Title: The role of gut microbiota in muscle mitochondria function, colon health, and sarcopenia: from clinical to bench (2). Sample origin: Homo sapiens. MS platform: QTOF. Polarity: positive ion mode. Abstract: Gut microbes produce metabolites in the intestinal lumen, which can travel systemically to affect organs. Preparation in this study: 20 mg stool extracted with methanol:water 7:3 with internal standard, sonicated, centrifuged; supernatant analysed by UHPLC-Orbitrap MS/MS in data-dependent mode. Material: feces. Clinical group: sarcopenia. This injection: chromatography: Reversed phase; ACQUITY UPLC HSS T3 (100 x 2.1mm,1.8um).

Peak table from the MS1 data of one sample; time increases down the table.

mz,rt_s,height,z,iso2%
335.147,237,2.7e2,-,-
241.105,238,3.2e2,-,-
518.316,238,4.5e2,-,-
363.178,238,2.3e2,-,-
417.216,239,1.5e3,-,-
575.331,239,1.1e3,-,-
439.197,239,7.0e2,-,-
337.165,239,4.5e2,-,-
311.146,239,4.1e2,-,-
81.033,239,3.2e2,-,-
309.205,239,3.1e2,-,-
380.243,239,8.0e2,-,-
740.461,240,1.0e3,-,-
95.085,240,5.4e2,-,-
745.417,240,4.4e2,-,-
379.162,240,4.0e2,-,-
363.129,240,9.2e2,-,-
355.185,240,8.4e2,-,-
136.076,240,5.4e2,-,-
377.167,240,5.2e2,-,-
301.249,241,8.5e2,-,-
307.165,241,7.0e2,-,-
113.096,241,3.1e2,-,-
278.036,241,3.1e2,-,-
466.240,241,9.5e2,-,-
223.132,241,9.5e2,-,-
202.050,241,6.5e2,-,-
540.330,241,5.9e2,-,-
542.807,241,5.3e2,-,-
83.085,241,4.7e2,-,-
98.097,241,4.3e2,-,-
319.161,241,3.5e2,-,-
97.065,241,3.0e2,-,-
196.034,241,3.0e2,-,-
310.163,242,4.2e2,-,-
273.167,242,1.0e3,-,-
126.091,242,9.4e2,-,-
334.165,242,7.9e2,-,-
400.135,242,6.8e2,-,-
824.482,242,5.4e2,-,-
265.142,242,4.9e2,-,-
371.216,242,3.6e2,-,-
199.133,242,3.4e2,-,-
79.055,242,3.3e2,-,-
207.138,242,2.9e2,-,-
292.191,243,6.3e2,-,-
353.206,243,5.5e2,-,-
424.269,244,4.5e2,-,-
367.116,244,9.6e2,-,-
784.486,244,5.8e2,-,-
255.159,244,4.7e2,-,-
362.159,244,4.6e2,-,-
332.222,244,2.5e2,-,-
222.076,245,1.3e3,-,-
562.343,245,1.1e3,2,-
176.070,245,9.0e2,-,-
564.820,245,8.4e2,2,-
244.028,245,6.9e2,-,-
333.124,245,4.1e2,-,-
134.060,245,3.9e2,-,-
158.060,245,3.4e2,-,-
361.119,245,3.0e2,-,-
267.158,245,2.7e2,-,-
206.082,245,6.5e2,-,-
118.066,245,4.7e2,-,-
291.114,245,4.2e2,-,-
383.204,245,2.9e2,-,-
361.248,246,9.9e2,-,-
327.264,246,9.8e2,-,-
367.186,246,7.4e2,-,-
309.169,246,4.9e2,-,-
339.184,246,4.4e2,-,-
278.211,246,3.8e2,-,-
369.202,247,5.3e2,-,-
391.183,247,5.1e2,-,-
193.122,247,4.4e2,-,-
269.137,247,4.2e2,-,-
212.091,247,4.1e2,-,-
584.356,247,1.2e3,2,-
520.290,247,1.1e3,1,-
109.101,247,5.6e2,-,-
401.287,247,4.7e2,-,-
355.183,247,4.6e2,-,-
227.114,247,4.5e2,-,-
432.247,247,4.2e2,-,-
195.137,247,4.0e2,-,-
141.023,247,3.6e2,-,-
586.833,248,1.3e3,2,-
589.311,248,3.9e2,-,-
246.065,248,3.8e2,-,-
408.164,248,4.1e2,-,-
85.065,248,3.1e2,-,-
375.130,249,6.9e2,-,-
253.104,249,4.4e2,-,-
381.187,249,3.1e2,-,-
464.193,249,3.8e2,-,-
442.242,249,3.0e2,-,-
141.040,249,3.0e2,-,-
195.101,249,2.9e2,-,-
253.143,250,7.3e2,-,-
102.969,250,4.3e2,-,-
240.124,250,3.6e2,-,-
175.028,250,2.9e2,-,-
258.134,250,8.3e2,-,-
405.199,250,7.3e2,-,-
353.206,251,1.3e3,-,-
542.271,251,8.3e2,-,-
237.148,251,5.9e2,-,-
239.163,251,4.8e2,-,-
196.097,251,4.4e2,-,-
375.189,251,3.9e2,-,-
313.162,251,3.2e2,-,-
394.257,251,3.8e2,-,-
130.159,251,3.3e2,-,-
141.091,251,2.9e2,-,-
263.126,252,3.6e2,-,-
369.094,252,1.1e3,-,-
293.136,252,6.6e2,-,-
364.139,252,5.9e2,-,-
392.243,252,4.4e2,-,-
421.304,252,3.0e2,-,-
355.184,253,5.1e2,-,-
300.217,253,4.9e2,-,-
339.179,253,3.7e2,-,-
633.336,253,5.2e2,2,-
243.207,253,4.5e2,-,-
194.118,254,6.9e2,-,-
359.109,254,4.9e2,-,-
321.171,254,4.3e2,-,-
309.179,254,3.8e2,-,-
638.845,254,3.5e2,-,-
277.141,254,3.5e2,-,-
267.157,254,3.1e2,-,-
197.153,254,3.0e2,-,-
438.284,254,5.8e2,-,-
411.105,254,3.6e2,-,-
389.123,255,5.0e2,-,-
357.094,255,4.5e2,-,-
353.206,255,9.6e2,-,-
279.158,255,6.1e2,-,-
195.138,255,4.7e2,-,-
270.171,255,4.5e2,-,-
655.349,255,4.3e2,-,-
484.300,255,2.5e2,-,-
141.023,256,6.1e2,-,-
311.146,256,4.9e2,-,-
183.102,256,4.8e2,-,-
292.152,256,3.7e2,-,-
137.097,256,2.9e2,-,-
126.091,256,7.3e2,-,-
210.113,257,4.1e2,-,-
351.190,257,5.0e2,-,-
394.258,258,1.5e3,1,-
158.118,258,1.1e3,-,-
267.120,258,3.1e2,-,-
672.408,258,1.5e3,2,-
677.363,258,5.9e2,2,-
336.166,259,6.7e2,-,-
412.211,259,4.9e2,-,-
94.041,259,4.7e2,-,-
667.331,259,3.7e2,-,-
337.164,259,4.5e2,-,-
205.050,259,3.8e2,-,-
277.106,260,8.5e2,-,-
317.100,260,6.6e2,-,-
261.148,260,4.8e2,-,-
405.245,260,3.9e2,-,-
694.421,260,1.4e3,2,-
696.898,260,1.3e3,2,-
57.071,260,4.1e2,-,-
101.096,260,4.1e2,-,-
335.233,260,3.7e2,-,-
363.264,261,1.4e3,1,-
245.123,261,2.9e2,-,-
226.107,261,8.7e2,-,-
264.075,261,5.0e2,-,-
130.159,261,2.9e2,-,-
281.184,262,6.9e2,-,-
83.086,262,5.4e2,-,-
201.086,262,3.7e2,-,-
391.163,262,6.3e2,-,-
537.312,262,4.0e2,-,-
705.401,262,3.8e2,-,-
170.118,262,3.5e2,-,-
468.306,262,3.2e2,-,-
718.912,263,1.0e3,2,-
716.434,263,9.3e2,2,-
727.388,263,9.1e2,1,-
243.206,263,7.3e2,-,-
194.118,263,6.6e2,-,-
711.356,263,6.2e2,-,-
55.054,263,4.4e2,-,-
359.157,263,1.5e3,-,-
334.237,264,6.5e2,-,-
391.182,264,4.0e2,-,-
383.216,265,1.2e3,-,-
738.447,265,8.8e2,2,-
211.133,265,7.7e2,-,-
258.134,265,7.6e2,-,-
740.923,265,7.4e2,2,-
